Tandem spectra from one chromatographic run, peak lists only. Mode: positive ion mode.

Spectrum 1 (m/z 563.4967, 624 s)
109.0991 [0.01]
155.0741 [0.03]
173.0785 [0.05]
276.2234 [0.02]
282.2782 [0.13]
360.3228 [0.14]
546.2401 [0.04]
546.2674 [0.03]
563.4956 [1.00]

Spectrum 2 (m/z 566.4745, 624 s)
107.0501 [0.01]
119.0865 [0.01]
123.1121 [0.01]
133.0644 [0.01]
135.0776 [0.01]
294.2457 [0.04]
297.2491 [0.06]
304.2509 [0.08]
530.4666 [0.03]
531.2753 [0.10]
531.5146 [0.03]
548.4881 [0.05]
566.4700 [1.00]

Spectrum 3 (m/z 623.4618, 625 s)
81.0712 [0.03]
91.0515 [0.02]
145.1001 [0.03]
211.0936 [0.15]
334.2407 [0.14]
395.3915 [0.11]
411.3604 [0.10]
526.4602 [0.07]
526.4932 [0.10]
570.4520 [0.02]
605.5074 [0.09]
623.4678 [1.00]

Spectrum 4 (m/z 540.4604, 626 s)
80.0522 [0.06]
82.0684 [0.04]
83.0833 [0.06]
94.0634 [0.03]
101.0587 [0.01]
138.0917 [0.34]
139.0731 [0.01]
139.1122 [0.03]
156.1060 [0.10]
208.0290 [0.07]
250.2563 [0.13]
281.0583 [0.02]
282.0489 [0.10]
284.0522 [0.06]
285.0504 [0.06]
378.3761 [0.07]
522.4569 [0.60]
522.4873 [0.26]
540.4653 [1.00]

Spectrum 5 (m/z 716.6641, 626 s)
105.0695 [0.08]
131.0878 [0.04]
355.2993 [0.08]
367.3047 [0.05]
384.3266 [0.53]
385.3345 [0.08]
386.3414 [1.00]
401.3567 [0.17]
403.3630 [0.13]
536.4974 [0.14]
554.4939 [0.03]
554.5144 [0.09]
662.6059 [0.04]
663.5894 [0.06]
667.5672 [0.10]
667.6083 [0.82]
680.6271 [0.04]
681.6011 [0.03]
685.5991 [0.07]
685.6295 [0.14]
698.6134 [0.03]
716.6562 [0.04]

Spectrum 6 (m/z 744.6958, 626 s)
105.0709 [0.03]
131.0863 [0.01]
184.0731 [0.02]
355.3000 [0.04]
367.3019 [0.02]
384.3262 [0.24]
386.3424 [0.45]
401.3539 [0.20]
403.3689 [0.19]
667.6101 [1.00]
668.6063 [0.02]
685.6215 [0.38]
744.6900 [0.18]

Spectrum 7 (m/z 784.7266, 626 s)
100.1122 [0.06]
105.0696 [0.02]
171.1152 [0.01]
184.0712 [0.02]
243.2250 [0.01]
355.2967 [0.04]
367.2898 [0.01]
384.3045 [0.01]
384.3263 [0.22]
384.3571 [0.02]
385.3299 [0.03]
386.3372 [0.50]
387.3495 [0.01]
401.3487 [0.15]
403.3672 [0.15]
667.6116 [1.00]
667.6766 [0.02]
685.6255 [0.33]
749.6425 [0.03]
784.7217 [0.41]

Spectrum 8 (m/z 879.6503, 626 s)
116.9710 [0.08]
152.9892 [0.03]
195.0359 [1.00]
195.0600 [0.01]
384.3300 [0.09]
386.3360 [0.06]
386.3603 [0.01]
403.3608 [0.01]
667.6071 [0.26]
685.6209 [0.17]
685.6649 [0.02]
707.6015 [0.02]
861.6701 [0.04]
879.6450 [0.60]

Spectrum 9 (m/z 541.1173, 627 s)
73.0485 [0.03]
147.0668 [0.15]
149.0602 [0.03]
207.0321 [0.03]
221.0789 [0.02]
265.0221 [0.15]
267.0084 [0.03]
281.0528 [0.34]
282.0479 [0.03]
283.0493 [0.10]
284.0507 [0.09]
285.0482 [0.07]
286.0464 [0.05]
326.9666 [0.15]
329.9562 [0.04]
341.0199 [0.06]
344.0130 [0.02]
420.0402 [0.03]
508.1042 [0.07]
524.1327 [0.09]
524.1467 [0.03]
541.1190 [1.00]

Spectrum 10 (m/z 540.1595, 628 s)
73.0486 [0.13]
147.0661 [0.31]
148.0658 [0.09]
149.0638 [0.17]
223.0805 [0.10]
248.9873 [0.09]
265.0219 [0.16]
267.0115 [0.10]
281.0517 [0.51]
282.0543 [0.13]
283.0484 [1.00]
284.0489 [0.31]
285.0471 [0.53]
326.9665 [0.21]
328.9631 [0.19]
330.9599 [0.16]
343.0139 [0.13]
345.0158 [0.13]
419.0300 [0.27]
507.1046 [0.44]
523.1306 [0.31]
540.1614 [0.29]

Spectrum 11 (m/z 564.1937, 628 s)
46.0688 [0.59]
148.0601 [0.07]
178.1584 [0.03]
283.0526 [0.13]
564.1974 [1.00]

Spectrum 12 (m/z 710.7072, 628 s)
100.1126 [0.03]
364.3531 [0.02]
364.3641 [0.02]
366.3670 [0.02]
366.3812 [0.02]
381.3840 [0.17]
383.3977 [0.12]
647.6423 [1.00]
648.6248 [0.03]
648.6428 [0.01]
665.6531 [0.63]

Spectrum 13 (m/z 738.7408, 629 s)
74.0976 [0.07]
100.1133 [0.04]
364.3569 [0.03]
366.3776 [0.04]
381.3798 [0.11]
383.3982 [0.14]
411.3660 [0.03]
549.4826 [0.07]
647.6434 [0.98]
665.6478 [1.00]
666.6386 [0.05]
666.6724 [0.01]
677.6961 [0.01]
703.5461 [0.02]
703.6249 [0.02]
703.6868 [0.01]
720.5364 [0.02]
720.6066 [0.01]
721.5035 [0.02]
721.5718 [0.02]
721.6085 [0.03]
738.7383 [0.07]

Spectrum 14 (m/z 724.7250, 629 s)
100.1134 [0.04]
117.1410 [0.01]
364.3575 [0.08]
366.3729 [0.06]
381.3826 [0.26]
383.3982 [0.27]
647.6407 [1.00]
665.6539 [0.68]
666.6650 [0.01]
707.5785 [0.02]

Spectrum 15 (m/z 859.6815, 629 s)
100.1112 [0.01]
116.9723 [0.03]
195.0364 [0.28]
241.2219 [0.03]
269.2439 [0.02]
273.1642 [0.02]
364.3520 [0.10]
366.3669 [0.05]
381.3880 [0.15]
383.4018 [0.13]
647.6360 [1.00]
647.7019 [0.03]
665.6489 [0.61]
665.7040 [0.02]
666.6427 [0.01]
687.6528 [0.02]
724.5248 [0.02]
724.5522 [0.04]
724.5951 [0.17]
724.6282 [0.14]
859.6904 [0.11]

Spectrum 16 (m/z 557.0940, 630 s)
521.4932 [0.27]
557.0887 [1.00]

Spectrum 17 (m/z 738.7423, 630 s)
74.0974 [0.06]
100.1146 [0.05]
117.1404 [0.01]
364.3592 [0.05]
366.3666 [0.08]
381.3824 [0.15]
383.3921 [0.04]
383.4089 [0.05]
540.4716 [0.02]
549.4874 [0.14]
645.5604 [0.02]
647.6454 [0.81]
648.6521 [0.01]
665.6507 [1.00]
675.6627 [0.01]
720.6617 [0.01]
736.5225 [0.16]
738.7532 [0.04]

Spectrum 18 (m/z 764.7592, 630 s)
100.1137 [0.04]
364.3558 [0.05]
366.3696 [0.05]
381.3834 [0.14]
383.3976 [0.15]
566.5128 [0.01]
575.4710 [0.02]
575.5049 [0.03]
584.5004 [0.05]
647.6393 [1.00]
665.6519 [0.65]
666.6557 [0.02]
666.6867 [0.01]
707.6041 [0.05]
729.5770 [0.01]
746.5507 [0.02]

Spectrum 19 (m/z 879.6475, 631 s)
116.9689 [0.07]
134.9800 [0.02]
195.0363 [1.00]
214.2525 [0.02]
384.3207 [0.02]
386.3382 [0.03]
401.3498 [0.02]
403.3571 [0.02]
451.2282 [0.02]
666.6652 [0.03]
667.6133 [0.27]
685.5909 [0.03]
685.6196 [0.15]
685.6490 [0.08]
687.6349 [0.02]
736.5585 [0.02]
844.6213 [0.02]
844.6809 [0.04]
861.5892 [0.02]
861.6221 [0.02]
861.6700 [0.05]
879.6395 [0.96]

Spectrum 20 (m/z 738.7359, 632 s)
74.0975 [0.06]
276.2646 [0.10]
381.3867 [0.13]
383.3838 [0.02]
383.3932 [0.03]
383.4040 [0.13]
510.4600 [0.05]
510.4803 [0.04]
546.4714 [0.01]
549.4738 [0.04]
549.4918 [0.01]
647.6176 [0.42]
647.6432 [1.00]
647.6805 [0.09]
649.6478 [0.04]
665.6119 [0.06]
665.6504 [0.84]
702.6052 [0.01]
726.5897 [0.02]
726.6125 [0.06]

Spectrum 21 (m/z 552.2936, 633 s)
105.0716 [0.16]
107.0505 [0.46]
121.0659 [0.34]
133.0655 [0.64]
145.0658 [0.50]
147.0827 [0.31]
159.0797 [0.15]
163.0752 [1.00]
175.0730 [0.12]
181.0865 [0.43]
189.0901 [0.16]
193.0860 [0.16]
205.1186 [0.13]
219.0999 [0.11]
251.1075 [0.22]
267.1501 [0.19]
269.1133 [0.27]
278.2733 [0.20]
295.1443 [0.20]
325.1452 [0.58]
534.5027 [0.17]
552.2897 [0.67]

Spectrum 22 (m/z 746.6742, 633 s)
312.2609 [0.02]
355.2951 [0.02]
384.3229 [0.34]
385.3347 [0.02]
387.3422 [0.04]
388.3496 [0.03]
401.3514 [0.33]
403.3655 [0.03]
405.3707 [0.03]
549.5081 [0.02]
665.5934 [1.00]
668.6273 [0.02]
669.6176 [0.13]
669.6454 [0.02]
683.5804 [0.05]
683.6144 [0.19]
687.6312 [0.05]
693.6087 [0.03]
693.6512 [0.03]
701.6153 [0.70]
723.5950 [0.59]
746.6648 [0.21]

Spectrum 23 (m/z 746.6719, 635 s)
105.0705 [0.02]
117.0722 [0.01]
131.0861 [0.02]
355.2993 [0.04]
367.3015 [0.02]
384.3254 [0.37]
386.3445 [0.05]
387.3379 [0.02]
401.3507 [0.30]
402.3557 [0.02]
663.4849 [0.02]
665.5953 [1.00]
666.5886 [0.01]
668.6171 [0.01]
669.6208 [0.14]
683.6074 [0.22]
687.6253 [0.04]
693.6265 [0.05]
701.5605 [0.02]
701.6153 [0.48]
711.6169 [0.04]
729.6688 [0.02]

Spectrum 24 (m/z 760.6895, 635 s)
105.0710 [0.01]
258.1829 [0.01]
353.2766 [0.01]
355.2910 [0.02]
367.3105 [0.02]
384.3246 [0.28]
395.3513 [0.01]
395.3586 [0.03]
401.3527 [0.34]
413.4026 [0.02]
665.5959 [1.00]
666.5898 [0.04]
667.6080 [0.01]
683.6039 [0.34]
701.6132 [0.49]
702.6215 [0.02]
725.5844 [0.02]

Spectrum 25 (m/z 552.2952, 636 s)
105.0703 [0.24]
107.0505 [0.52]
121.0643 [0.21]
133.0661 [0.58]
145.0661 [0.27]
147.0818 [0.29]
159.0798 [0.21]
163.0760 [1.00]
189.0903 [0.16]
193.0848 [0.16]
221.1021 [0.25]
252.2696 [0.27]
264.2677 [0.24]
276.2740 [0.37]
278.2870 [0.58]
295.1263 [0.22]
295.1357 [0.17]
307.1378 [0.39]
325.1454 [0.55]
516.4757 [0.27]
534.4869 [0.79]
552.2885 [0.62]

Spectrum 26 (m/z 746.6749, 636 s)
105.0698 [0.02]
313.2574 [0.01]
355.2993 [0.04]
367.2834 [0.02]
384.3240 [0.34]
385.3266 [0.02]
401.3495 [0.33]
404.3634 [0.02]
405.3694 [0.02]
584.5358 [0.01]
665.5901 [1.00]
666.5841 [0.03]
668.6207 [0.01]
669.6111 [0.10]
683.5896 [0.13]
683.6156 [0.05]
687.5936 [0.02]
693.6147 [0.04]
701.6127 [0.52]
702.6227 [0.01]
711.6226 [0.05]
723.5989 [0.47]

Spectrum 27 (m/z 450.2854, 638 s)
69.0755 [0.05]
83.0540 [0.04]
91.0557 [0.11]
105.0706 [0.17]
107.0509 [0.23]
109.0675 [0.17]
117.0746 [0.05]
119.0851 [0.19]
121.0680 [0.13]
133.0649 [1.00]
135.0788 [0.27]
145.0633 [0.10]
147.0825 [0.60]
163.0739 [0.21]
165.0933 [0.14]
173.0827 [0.07]
181.0852 [0.56]
223.1301 [0.12]
391.2035 [0.08]
391.2213 [0.04]
433.2469 [0.12]
433.2665 [0.14]

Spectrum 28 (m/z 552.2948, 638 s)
105.0699 [0.15]
107.0499 [0.45]
121.0635 [0.16]
133.0645 [0.88]
145.0644 [0.52]
147.0793 [0.25]
159.0789 [0.20]
163.0755 [1.00]
171.0805 [0.14]
177.0835 [0.19]
181.0870 [0.20]
251.1083 [0.20]
262.2561 [0.16]
277.1215 [0.29]
325.1422 [0.24]
457.1847 [0.20]
475.2012 [0.29]
516.4779 [0.46]
517.2566 [0.28]
534.4763 [0.58]
534.5113 [0.16]
552.2868 [0.96]

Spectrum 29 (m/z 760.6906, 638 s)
105.0729 [0.01]
355.3055 [0.07]
384.3255 [0.27]
395.3709 [0.03]
401.3542 [0.28]
663.4985 [0.02]
665.5976 [0.93]
666.6085 [0.03]
683.6036 [0.14]
683.6523 [0.01]
701.6136 [0.47]
702.5950 [0.03]
723.5956 [1.00]
723.6462 [0.06]
760.6849 [0.11]

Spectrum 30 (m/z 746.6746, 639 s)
105.0694 [0.01]
131.0859 [0.02]
355.2961 [0.04]
367.3000 [0.02]
384.3244 [0.34]
385.3239 [0.02]
386.3437 [0.02]
387.3477 [0.02]
401.3501 [0.35]
403.3679 [0.02]
554.5142 [0.04]
665.5952 [1.00]
666.5900 [0.01]
669.6219 [0.07]
683.6077 [0.20]
683.6424 [0.03]
687.6343 [0.04]
693.6264 [0.04]
701.6155 [0.55]
729.6393 [0.05]
746.6696 [0.09]

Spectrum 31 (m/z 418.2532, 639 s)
46.0690 [0.60]
55.0569 [0.09]
71.0887 [0.05]
74.1001 [0.08]
101.0625 [0.27]
107.0489 [0.13]
111.0446 [0.63]
129.0549 [0.60]
133.0613 [0.04]
135.0794 [0.11]
183.1027 [0.78]
201.1150 [0.97]
273.1709 [0.21]
401.2179 [1.00]
418.2472 [0.29]

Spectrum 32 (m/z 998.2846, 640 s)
221.0863 [0.06]
267.0027 [0.06]
281.0487 [0.18]
341.0200 [0.17]
355.0689 [0.46]
355.2989 [0.15]
371.0994 [0.64]
384.3282 [0.67]
401.3531 [0.18]
415.0360 [0.13]
429.0889 [0.64]
445.1194 [0.30]
503.1100 [0.27]
663.5803 [0.14]
663.5970 [0.06]
665.5903 [0.41]
665.6401 [0.06]
963.2365 [0.08]
963.2617 [0.20]
981.8389 [0.18]
981.8728 [0.16]
998.2845 [1.00]

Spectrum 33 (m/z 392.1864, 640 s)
57.0363 [0.03]
57.0726 [0.06]
71.0911 [0.03]
73.0334 [0.13]
80.0517 [0.60]
87.0469 [0.59]
91.0554 [0.08]
105.0714 [0.09]
107.0509 [0.04]
108.0547 [0.18]
133.0656 [0.41]
134.0670 [0.14]
135.0704 [0.05]
148.0838 [0.11]
149.0251 [1.00]
150.0272 [0.50]
163.0798 [0.04]
164.0776 [0.13]
165.0823 [0.08]
175.0901 [0.14]
187.0973 [0.11]
375.1922 [0.36]

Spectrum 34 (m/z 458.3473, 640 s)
45.0397 [0.05]
71.0851 [0.13]
121.0686 [0.52]
133.0906 [0.27]
177.1163 [0.21]
315.1798 [0.85]
441.3275 [1.00]

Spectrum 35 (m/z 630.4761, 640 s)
81.0710 [0.03]
89.0630 [0.11]
107.0451 [0.07]
133.0857 [0.02]
283.0518 [0.12]
395.3617 [0.17]
577.4799 [0.13]
630.4725 [1.00]

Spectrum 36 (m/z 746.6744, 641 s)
105.0731 [0.01]
355.2946 [0.06]
367.2957 [0.02]
384.3250 [0.43]
385.3359 [0.03]
401.3509 [0.32]
402.3547 [0.02]
412.3609 [0.01]
665.5946 [1.00]
666.6045 [0.02]
668.5934 [0.01]
669.6124 [0.06]
683.6062 [0.21]
687.6320 [0.04]
693.6049 [0.01]
693.6320 [0.01]
701.6133 [0.53]
711.6298 [0.01]

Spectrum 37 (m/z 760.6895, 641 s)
105.0706 [0.01]
184.0738 [0.01]
355.2983 [0.03]
355.3170 [0.02]
367.3049 [0.02]
384.3257 [0.41]
395.3641 [0.03]
395.3840 [0.01]
401.3511 [0.30]
647.5818 [0.02]
665.5957 [1.00]
666.6057 [0.04]
683.5814 [0.11]
683.6120 [0.13]
701.6131 [0.52]
760.6940 [0.08]

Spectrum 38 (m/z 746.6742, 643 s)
105.0708 [0.02]
131.0859 [0.01]
259.2391 [0.02]
276.2690 [0.12]
367.3018 [0.04]
384.3268 [0.39]
386.3412 [0.02]
387.3501 [0.02]
401.3551 [0.33]
548.5049 [0.03]
663.5245 [0.02]
665.5963 [1.00]
666.6189 [0.01]
669.6208 [0.06]
683.6089 [0.23]
687.6251 [0.02]
701.6155 [0.43]
702.6176 [0.01]
710.5336 [0.01]
710.5735 [0.03]
711.6409 [0.02]
729.6369 [0.04]

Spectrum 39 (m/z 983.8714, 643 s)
320.2710 [0.01]
384.3328 [0.14]
390.2934 [0.01]
399.3495 [0.02]
401.3532 [0.18]
402.3546 [0.06]
665.5975 [1.00]
683.5876 [0.01]
683.6056 [0.05]
750.4726 [0.02]
750.5426 [0.99]
947.8035 [0.01]
947.8727 [0.10]
965.8370 [0.11]
965.8649 [0.14]
965.8895 [0.04]
966.8598 [0.04]
983.8725 [0.88]

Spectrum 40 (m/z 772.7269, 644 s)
88.1106 [0.05]
336.2706 [0.10]
384.3238 [0.09]
386.3373 [0.26]
401.3477 [0.08]
403.3584 [0.11]
412.3504 [0.20]
414.3669 [0.09]
429.3824 [0.24]
578.5340 [0.05]
596.5557 [0.07]
626.5773 [0.10]
626.6083 [0.04]
667.6079 [0.05]
685.6102 [0.08]
687.6188 [0.06]
695.5792 [0.06]
695.6370 [1.00]
701.6158 [0.05]
713.6371 [0.29]
713.6699 [0.14]
736.6168 [0.05]

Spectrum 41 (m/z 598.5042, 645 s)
80.0499 [0.02]
83.0838 [0.04]
93.0713 [0.02]
109.1000 [0.06]
190.1009 [0.03]
264.2260 [0.03]
309.2218 [0.03]
309.2488 [1.00]
356.2218 [0.04]
374.2439 [0.04]
409.3799 [0.08]
426.3773 [0.12]
426.4000 [0.08]
580.4313 [0.19]

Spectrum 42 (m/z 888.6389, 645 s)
280.2912 [0.02]
298.3144 [0.06]
316.3309 [0.04]
530.5173 [0.05]
548.5358 [0.71]
566.5023 [0.07]
566.5518 [1.00]
676.6868 [0.02]
724.5483 [0.05]
724.5850 [0.19]
738.4830 [0.04]
738.5331 [0.32]
738.5698 [0.11]
738.6115 [0.16]
742.5794 [0.97]
742.6189 [0.11]
750.5535 [0.08]
853.7203 [0.01]

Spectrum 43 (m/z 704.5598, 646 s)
384.3359 [0.08]
385.3343 [0.26]
386.3408 [0.18]
387.3485 [0.18]
388.3557 [0.11]
401.3541 [0.05]
402.3518 [0.10]
402.3711 [0.05]
403.3625 [0.14]
404.3696 [0.15]
405.3765 [0.09]
542.5057 [0.04]
549.4849 [0.06]
667.6119 [0.05]
668.6094 [0.28]
668.6473 [0.10]
669.5760 [0.12]
669.6273 [1.00]
686.6278 [0.12]
687.6284 [0.26]
687.6620 [0.08]
704.5527 [0.16]

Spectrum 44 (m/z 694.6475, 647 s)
97.0665 [0.03]
100.1120 [0.03]
109.0652 [0.03]
109.0989 [0.02]
173.1326 [0.02]
366.3729 [0.03]
367.3766 [0.03]
383.3946 [0.05]
384.4059 [0.09]
393.3979 [0.04]
409.4106 [0.07]
409.4316 [0.04]
410.4152 [0.13]
413.3775 [0.93]
522.5006 [0.04]
626.4976 [0.03]
649.6672 [0.08]
658.6090 [0.02]
659.6254 [0.04]
676.5931 [0.04]
676.6736 [1.00]
676.7202 [0.14]

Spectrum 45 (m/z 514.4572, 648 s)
71.0877 [0.06]
89.0619 [0.23]
96.0866 [0.05]
102.0939 [0.37]
102.1275 [0.04]
270.2774 [0.12]
413.3682 [0.15]
413.3925 [1.00]
496.4840 [0.25]

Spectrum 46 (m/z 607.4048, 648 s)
81.0725 [0.07]
116.9673 [0.06]
116.9715 [0.11]
134.9833 [0.12]
195.0350 [1.00]
195.0429 [0.15]
309.3257 [0.14]
334.2372 [0.05]
335.2346 [0.14]
565.5397 [0.19]
589.4578 [0.06]

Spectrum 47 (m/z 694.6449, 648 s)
97.0653 [0.12]
100.1134 [0.05]
109.0622 [0.03]
366.3748 [0.06]
383.3907 [0.09]
395.3779 [0.17]
413.3807 [1.00]
547.4780 [0.03]
676.5718 [0.11]
676.6636 [0.39]
676.6914 [0.55]

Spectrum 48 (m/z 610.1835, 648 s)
73.0491 [0.10]
147.0660 [0.08]
207.0342 [0.03]
221.0853 [0.21]
250.9708 [0.02]
265.0250 [0.02]
266.9990 [0.33]
268.0016 [0.01]
281.0509 [0.24]
326.9659 [0.06]
341.0133 [0.02]
353.9550 [0.01]
355.0697 [1.00]
356.0638 [0.01]
371.1017 [0.05]
400.9853 [0.14]
415.0300 [0.05]
415.0462 [0.03]
489.0511 [0.01]
489.0725 [0.01]
577.1225 [0.03]
610.1863 [0.70]

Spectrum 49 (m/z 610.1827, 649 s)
73.0481 [0.11]
147.0646 [0.10]
207.0308 [0.02]
221.0835 [0.31]
265.0216 [0.02]
266.9980 [0.37]
281.0495 [0.30]
299.0598 [0.01]
326.9651 [0.08]
355.0676 [1.00]
356.0680 [0.02]
371.0967 [0.03]
384.9551 [0.02]
400.9825 [0.16]
415.0334 [0.09]
489.0528 [0.04]
577.1182 [0.03]
610.1774 [0.46]

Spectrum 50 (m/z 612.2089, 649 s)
73.0489 [0.12]
147.0663 [0.10]
221.0851 [0.24]
222.0867 [0.08]
223.0826 [0.12]
265.0225 [0.04]
266.9995 [0.22]
267.9987 [0.09]
268.9978 [0.21]
281.0512 [0.20]
282.0550 [0.08]
283.0503 [0.18]
326.9684 [0.04]
355.0708 [0.35]
356.0717 [0.04]
357.0688 [1.00]
373.1026 [0.04]
400.9852 [0.06]
401.9879 [0.04]
402.9803 [0.14]
417.0332 [0.09]
491.0616 [0.05]

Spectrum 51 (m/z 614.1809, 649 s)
73.0490 [0.10]
149.0629 [0.06]
221.0847 [0.13]
222.0863 [0.07]
223.0807 [0.15]
267.0048 [0.11]
268.0005 [0.09]
269.0002 [0.22]
270.9893 [0.10]
281.0507 [0.12]
283.0508 [0.21]
284.0478 [0.07]
355.0708 [0.13]
356.0638 [0.14]
356.0814 [0.09]
357.0685 [0.71]
358.0677 [0.33]
359.0633 [0.41]
402.9918 [0.08]
417.0328 [0.10]
581.1204 [0.06]
614.1812 [1.00]

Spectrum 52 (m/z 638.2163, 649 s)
46.0682 [0.13]
100.1112 [0.04]
101.1166 [0.03]
117.1370 [0.07]
118.1381 [0.05]
334.2400 [0.17]
339.3279 [0.06]
353.2578 [0.06]
364.3607 [0.02]
381.3867 [0.21]
404.9730 [0.11]
603.4656 [0.03]
620.5641 [0.05]
620.6025 [0.64]
620.6378 [0.53]
621.4778 [0.14]
621.5001 [0.33]
638.2144 [1.00]

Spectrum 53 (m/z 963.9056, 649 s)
100.1128 [0.01]
364.3561 [0.03]
381.3845 [0.09]
627.6169 [0.01]
645.6287 [0.63]
663.6383 [0.16]
927.8760 [0.07]
945.8970 [0.19]
963.9029 [1.00]

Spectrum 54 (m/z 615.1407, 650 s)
73.0478 [0.03]
221.0855 [0.02]
222.0886 [0.03]
223.0847 [0.04]
224.0806 [0.03]
267.9976 [0.02]
268.9959 [0.04]
269.9969 [0.04]
270.9947 [0.05]
281.0505 [0.02]
283.0532 [0.03]
284.0554 [0.02]
286.0543 [0.02]
356.0648 [0.05]
357.0674 [0.11]
358.0685 [0.19]
359.0633 [0.10]
360.0645 [0.08]
402.9874 [0.02]
404.9833 [0.03]
418.0334 [0.02]
615.1387 [1.00]

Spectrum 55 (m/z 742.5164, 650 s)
80.0514 [1.00]
383.1406 [0.02]
439.2042 [0.08]
495.2652 [0.31]
544.5060 [0.01]
551.3265 [0.32]
562.5137 [0.02]
607.3891 [0.36]
663.4531 [0.74]
664.4522 [0.02]
683.6267 [0.01]
724.5667 [0.02]

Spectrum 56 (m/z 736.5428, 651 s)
74.0976 [0.73]
439.1901 [0.07]
495.2565 [0.19]
551.3217 [0.20]
607.3887 [0.05]
663.4258 [0.16]
663.4493 [0.11]
663.4716 [0.03]
683.5651 [0.06]
736.5350 [1.00]

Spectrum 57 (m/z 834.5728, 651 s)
155.1145 [0.02]
171.0613 [0.03]
171.0761 [0.01]
172.1002 [0.02]
172.1085 [0.01]
172.1386 [0.02]
313.2607 [0.03]
339.2943 [0.03]
355.0694 [0.04]
383.1447 [0.05]
495.2596 [0.14]
495.2783 [0.12]
551.3043 [0.05]
551.3291 [0.29]
607.3550 [0.04]
607.3883 [0.31]
607.4128 [0.13]
663.4542 [1.00]
663.5054 [0.02]
664.4881 [0.05]
686.4689 [0.03]
834.5715 [0.19]

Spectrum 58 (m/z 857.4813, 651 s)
116.9688 [0.09]
134.9813 [0.02]
152.9928 [0.01]
159.0165 [0.01]
194.1163 [0.07]
195.0366 [1.00]
195.1249 [0.01]
607.4030 [0.01]
685.4429 [0.04]
686.4407 [0.13]
857.4772 [0.29]

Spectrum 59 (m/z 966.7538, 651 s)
304.2993 [0.84]
382.3908 [0.19]
383.3911 [0.14]
645.6350 [0.11]
646.6232 [0.50]
646.6544 [0.14]
647.6317 [1.00]
648.6277 [0.62]
648.6469 [0.17]
664.6578 [0.15]
665.6381 [0.14]
665.6642 [0.14]
666.5860 [0.12]
685.3970 [0.12]
685.4249 [0.21]
685.4494 [0.18]
930.8503 [0.10]
930.8906 [0.17]
948.8749 [0.18]
948.9063 [0.25]
948.9372 [0.18]
966.7505 [0.10]

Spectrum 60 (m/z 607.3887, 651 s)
327.0753 [0.14]
327.0948 [0.02]
334.2336 [0.03]
335.2466 [0.03]
383.1331 [0.06]
383.1521 [0.08]
439.2027 [0.58]
439.2228 [0.06]
495.2655 [1.00]
510.4788 [0.01]
551.3154 [0.45]
551.3362 [0.22]
589.4507 [0.01]
589.4833 [0.02]
607.3965 [0.41]

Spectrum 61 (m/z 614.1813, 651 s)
73.0495 [0.12]
221.0858 [0.20]
222.0845 [0.10]
223.0835 [0.15]
224.0837 [0.07]
267.0005 [0.11]
268.0020 [0.09]
269.0009 [0.21]
269.9960 [0.07]
281.0504 [0.08]
283.0443 [0.13]
284.0525 [0.08]
355.0692 [0.15]
356.0760 [0.14]
357.0706 [0.73]
358.0691 [0.31]
359.0690 [0.49]
402.9830 [0.10]
419.0359 [0.08]
439.2073 [0.08]
581.1224 [0.12]
614.1812 [1.00]

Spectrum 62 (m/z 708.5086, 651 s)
327.0739 [0.01]
355.3034 [0.01]
383.1472 [0.05]
384.3242 [0.06]
401.3519 [0.01]
439.2014 [0.15]
493.7084 [0.01]
495.2631 [0.43]
551.3289 [0.46]
552.3267 [0.01]
607.3898 [0.60]
663.4506 [1.00]
664.4492 [0.03]
665.6113 [0.02]
708.5090 [0.58]

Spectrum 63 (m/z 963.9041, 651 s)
100.1126 [0.01]
364.3585 [0.02]
381.3847 [0.07]
627.6069 [0.01]
643.5685 [0.01]
645.6266 [0.57]
646.6353 [0.01]
663.6348 [0.18]
681.6467 [0.01]
685.4311 [0.04]
685.4706 [0.01]
927.8795 [0.05]
945.8935 [0.17]
945.9703 [0.01]
963.9016 [1.00]

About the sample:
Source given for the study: unidentified soil organisms
Acquired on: TripleTOF 5600
Material: soil
Method: positive mode, TripleTOF 5600
Data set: Nitrogen deposition soil samples
